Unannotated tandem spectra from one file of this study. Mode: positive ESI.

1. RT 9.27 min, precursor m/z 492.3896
mass_to_charge = [492.390];
height = [1.000];

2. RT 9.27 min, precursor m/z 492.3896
mass_to_charge = [492.389,171.138,402.465,291.196,430.040,414.153,133.911];
height = [1.000,0.750,0.252,0.251,0.244,0.241,0.220];

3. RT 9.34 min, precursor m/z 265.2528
mass_to_charge = [265.253];
height = [1.000];

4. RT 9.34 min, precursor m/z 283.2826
mass_to_charge = [282.280,283.283];
height = [1.000,0.204];

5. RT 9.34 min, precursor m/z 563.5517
mass_to_charge = [563.552];
height = [1.000];

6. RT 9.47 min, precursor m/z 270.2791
mass_to_charge = [270.279];
height = [1.000];

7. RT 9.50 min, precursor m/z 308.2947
mass_to_charge = [308.295];
height = [1.000];

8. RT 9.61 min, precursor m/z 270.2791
mass_to_charge = [270.279];
height = [1.000];

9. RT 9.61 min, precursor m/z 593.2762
mass_to_charge = [593.276,591.261];
height = [1.000,0.006];

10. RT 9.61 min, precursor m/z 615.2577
mass_to_charge = [615.258];
height = [1.000];

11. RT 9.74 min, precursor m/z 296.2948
mass_to_charge = [296.295];
height = [1.000];

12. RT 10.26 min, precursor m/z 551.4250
mass_to_charge = [551.425];
height = [1.000];

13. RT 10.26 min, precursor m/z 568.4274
mass_to_charge = [568.427,567.420];
height = [1.000,0.348];

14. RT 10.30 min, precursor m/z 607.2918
mass_to_charge = [607.292];
height = [1.000];

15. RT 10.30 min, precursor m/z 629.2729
mass_to_charge = [629.272];
height = [1.000];

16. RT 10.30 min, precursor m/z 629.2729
mass_to_charge = [629.274,69.920,292.257,363.440,332.886,595.420];
height = [1.000,0.071,0.044,0.043,0.038,0.038];

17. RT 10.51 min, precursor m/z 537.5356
mass_to_charge = [537.536];
height = [1.000];

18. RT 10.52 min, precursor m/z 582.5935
mass_to_charge = [582.593];
height = [1.000];

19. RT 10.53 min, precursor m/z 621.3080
mass_to_charge = [621.307];
height = [1.000];

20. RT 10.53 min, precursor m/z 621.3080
mass_to_charge = [621.308,561.284,461.234,69.034,245.814,566.543,55.959,285.177];
height = [1.000,0.311,0.080,0.080,0.066,0.066,0.064,0.060];

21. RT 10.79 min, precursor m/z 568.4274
mass_to_charge = [568.427,567.420];
height = [1.000,0.176];

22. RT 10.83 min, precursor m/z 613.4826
mass_to_charge = [613.482];
height = [1.000];

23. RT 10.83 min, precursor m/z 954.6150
mass_to_charge = [954.615];
height = [1.000];

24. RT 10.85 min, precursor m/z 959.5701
mass_to_charge = [959.570];
height = [1.000];

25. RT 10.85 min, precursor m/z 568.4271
mass_to_charge = [568.427,567.420];
height = [1.000,0.414];

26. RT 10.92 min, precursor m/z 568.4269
mass_to_charge = [568.427,567.420];
height = [1.000,0.563];

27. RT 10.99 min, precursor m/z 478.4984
mass_to_charge = [478.498];
height = [1.000];

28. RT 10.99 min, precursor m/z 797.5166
mass_to_charge = [797.517];
height = [1.000];

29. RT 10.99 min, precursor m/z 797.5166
mass_to_charge = [797.516,163.989,74.037,171.128,407.225];
height = [1.000,0.182,0.156,0.153,0.147];

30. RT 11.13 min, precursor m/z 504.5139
mass_to_charge = [504.514];
height = [1.000];

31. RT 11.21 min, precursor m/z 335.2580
mass_to_charge = [335.258];
height = [1.000];

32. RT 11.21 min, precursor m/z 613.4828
mass_to_charge = [613.483];
height = [1.000];

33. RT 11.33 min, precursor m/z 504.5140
mass_to_charge = [504.514];
height = [1.000];

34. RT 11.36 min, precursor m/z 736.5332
mass_to_charge = [736.533];
height = [1.000];

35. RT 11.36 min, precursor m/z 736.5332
mass_to_charge = [736.534,676.822,507.737,718.984,74.032,116.906];
height = [1.000,0.107,0.105,0.099,0.096,0.080];

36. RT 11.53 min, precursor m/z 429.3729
mass_to_charge = [429.373];
height = [1.000];
